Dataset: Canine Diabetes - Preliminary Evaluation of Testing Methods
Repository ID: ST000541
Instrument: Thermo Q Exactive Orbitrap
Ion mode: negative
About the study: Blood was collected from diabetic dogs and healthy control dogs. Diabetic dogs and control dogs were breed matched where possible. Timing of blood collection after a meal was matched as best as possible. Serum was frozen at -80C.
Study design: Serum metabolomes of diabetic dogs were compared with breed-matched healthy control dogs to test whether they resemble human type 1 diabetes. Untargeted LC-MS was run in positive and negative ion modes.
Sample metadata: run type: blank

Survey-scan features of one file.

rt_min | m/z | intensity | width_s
17.03 | 137.055 | 2.8e4 | 2
17.04 | 207.042 | 1.4e5 | 2
17.04 | 221.058 | 1.4e5 | 2
17.04 | 174.031 | 1.1e5 | 2
17.04 | 195.055 | 1.1e5 | 4
17.04 | 182.060 | 1.1e5 | 5
17.04 | 181.040 | 1.0e5 | 3
17.04 | 195.067 | 9.0e4 | 3
17.04 | 210.042 | 8.2e4 | 1
17.04 | 94.012 | 8.0e4 | 5
17.04 | 199.063 | 7.4e4 | 3
17.04 | 222.078 | 5.4e4 | 2
17.04 | 233.058 | 5.4e4 | 2
17.04 | 209.047 | 5.4e4 | 2
17.04 | 225.053 | 4.9e4 | 2
17.04 | 207.067 | 4.3e4 | 2
17.04 | 222.066 | 3.3e4 | 2
17.04 | 211.050 | 3.1e4 | 1
17.04 | 198.031 | 3.0e4 | 1
17.04 | 248.069 | 2.9e4 | 3
17.04 | 234.066 | 2.6e4 | 1
17.04 | 137.036 | 1.2e5 | 5
17.04 | 210.078 | 1.0e5 | 2
17.04 | 207.055 | 7.0e4 | 4
17.04 | 209.070 | 4.6e4 | 3
17.04 | 188.047 | 4.6e4 | 3
17.04 | 220.050 | 4.1e4 | 2
17.04 | 178.016 | 3.6e4 | 2
17.04 | 245.058 | 3.1e4 | 2
17.04 | 234.078 | 2.1e4 | 1
17.04 | 221.069 | 2.2e4 | 4
17.05 | 122.008 | 3.1e4 | 5
17.05 | 171.934 | 7.0e4 | 3
17.06 | 83.046 | 3.3e4 | 2
17.06 | 134.000 | 4.7e4 | 5
17.06 | 190.929 | 3.0e4 | 3
17.06 | 172.075 | 2.1e4 | 2
17.07 | 136.028 | 4.9e4 | 6
17.07 | 143.939 | 2.3e4 | 4
17.07 | 162.982 | 3.1e4 | 5
17.08 | 193.039 | 1.5e5 | 1
17.08 | 206.047 | 1.5e5 | 1
17.08 | 193.052 | 1.5e5 | 2
17.08 | 168.056 | 1.4e5 | 2
17.08 | 101.014 | 1.3e5 | 2
17.08 | 178.029 | 1.3e5 | 2
17.08 | 180.044 | 1.3e5 | 2
17.08 | 191.036 | 1.3e5 | 1
17.08 | 168.021 | 1.3e5 | 1
17.08 | 166.029 | 1.2e5 | 2
17.08 | 167.025 | 1.2e5 | 1
17.08 | 151.018 | 1.1e5 | 2
17.08 | 179.024 | 1.1e5 | 1
17.08 | 156.008 | 1.0e5 | 2
17.08 | 182.036 | 1.0e5 | 1
17.08 | 141.046 | 1.0e5 | 5
17.08 | 167.048 | 9.3e4 | 2
17.08 | 181.028 | 9.3e4 | 1
17.08 | 155.013 | 8.8e4 | 2
17.08 | 220.063 | 8.7e4 | 4
17.08 | 197.047 | 8.7e4 | 1
17.08 | 93.045 | 8.5e4 | 7
17.08 | 130.005 | 8.2e4 | 2
17.08 | 193.027 | 8.1e4 | 1
17.08 | 194.035 | 8.1e4 | 1
17.08 | 190.016 | 7.6e4 | 2
17.08 | 192.044 | 7.5e4 | 2
17.08 | 204.031 | 7.1e4 | 1
17.08 | 180.056 | 6.4e4 | 2
17.08 | 178.041 | 6.4e4 | 1
17.08 | 189.021 | 5.9e4 | 2
17.08 | 218.047 | 5.6e4 | 1
17.08 | 164.013 | 5.4e4 | 2
17.08 | 182.024 | 5.1e4 | 1
17.08 | 109.942 | 5.1e4 | 4
17.08 | 170.011 | 4.9e4 | 2
17.08 | 133.004 | 4.6e4 | 4
17.08 | 177.021 | 4.6e4 | 2
17.08 | 177.033 | 4.4e4 | 1
17.08 | 188.034 | 4.3e4 | 1
17.08 | 210.042 | 4.3e4 | 1
17.08 | 180.020 | 4.2e4 | 1
17.08 | 148.003 | 4.1e4 | 1
17.08 | 139.018 | 4.0e4 | 2
17.08 | 157.035 | 4.0e4 | 1
17.08 | 100.006 | 4.0e4 | 2
17.08 | 172.015 | 3.9e4 | 2
17.08 | 146.012 | 3.8e4 | 2
17.08 | 196.027 | 3.8e4 | 1
17.08 | 219.055 | 3.7e4 | 1
17.08 | 216.031 | 3.6e4 | 1
17.08 | 205.027 | 3.6e4 | 1
17.08 | 233.058 | 3.5e4 | 2
17.08 | 208.038 | 3.4e4 | 2
17.08 | 143.061 | 3.4e4 | 2
17.08 | 207.031 | 3.3e4 | 1
17.08 | 116.059 | 3.3e4 | 3
17.08 | 166.955 | 3.2e4 | 3
17.08 | 231.043 | 3.0e4 | 2
17.08 | 222.078 | 2.9e4 | 2
17.08 | 168.934 | 2.8e4 | 2
17.08 | 81.004 | 2.8e4 | 2
17.08 | 182.011 | 2.7e4 | 2
17.08 | 188.047 | 2.5e4 | 2
17.08 | 144.008 | 2.5e4 | 1
17.08 | 190.028 | 2.4e4 | 1
17.08 | 176.025 | 2.3e4 | 1
17.08 | 217.051 | 2.3e4 | 1
17.08 | 137.014 | 1.1e5 | 2
17.08 | 171.020 | 6.9e4 | 1
17.08 | 122.012 | 6.6e4 | 6
17.08 | 76.006 | 6.5e4 | 5
17.08 | 108.949 | 6.4e4 | 4
17.08 | 205.052 | 6.4e4 | 2
17.08 | 112.019 | 5.2e4 | 2
17.08 | 181.016 | 4.6e4 | 2
17.08 | 178.016 | 4.1e4 | 2
17.08 | 108.028 | 3.8e4 | 2
17.08 | 194.023 | 3.8e4 | 2
17.08 | 203.036 | 3.5e4 | 2
17.08 | 124.007 | 3.2e4 | 2
17.08 | 206.035 | 3.2e4 | 1
17.08 | 217.039 | 2.9e4 | 1
17.08 | 172.003 | 2.7e4 | 1
17.08 | 124.999 | 2.7e4 | 2
17.08 | 204.044 | 2.7e4 | 2
17.08 | 230.047 | 2.6e4 | 1
17.08 | 122.965 | 2.5e4 | 4
17.08 | 150.010 | 2.4e4 | 1
17.08 | 190.041 | 2.4e4 | 1
17.08 | 136.007 | 2.3e4 | 1
17.08 | 221.047 | 2.3e4 | 1
17.09 | 152.939 | 8.2e4 | 4
17.09 | 124.944 | 5.2e4 | 3
17.09 | 147.007 | 3.1e4 | 3
17.09 | 107.941 | 2.9e4 | 3
17.09 | 123.937 | 2.1e4 | 2
17.09 | 133.945 | 6.8e4 | 3
17.09 | 110.012 | 5.2e4 | 8
17.09 | 149.940 | 2.1e4 | 1
17.09 | 112.015 | 6.2e4 | 5
17.09 | 74.003 | 5.2e4 | 6
17.09 | 98.975 | 2.5e4 | 3
17.09 | 125.015 | 2.5e4 | 2
17.10 | 100.006 | 3.0e4 | 1
17.10 | 118.993 | 2.1e4 | 6
17.11 | 82.971 | 1.1e5 | 3
17.11 | 83.001 | 7.7e4 | 7
17.11 | 143.984 | 2.3e4 | 8
17.11 | 80.916 | 7.6e4 | 5
17.11 | 78.918 | 6.9e4 | 5
17.11 | 126.905 | 6.1e4 | 7
17.12 | 86.024 | 2.3e4 | 6
17.13 | 115.051 | 3.8e4 | 6
17.18 | 91.004 | 4.8e4 | 2
17.40 | 90.009 | 1.2e5 | 4
17.40 | 114.010 | 3.6e4 | 1
17.45 | 90.009 | 1.3e5 | 1
17.45 | 113.015 | 3.1e4 | 2
17.45 | 114.010 | 3.1e4 | 2
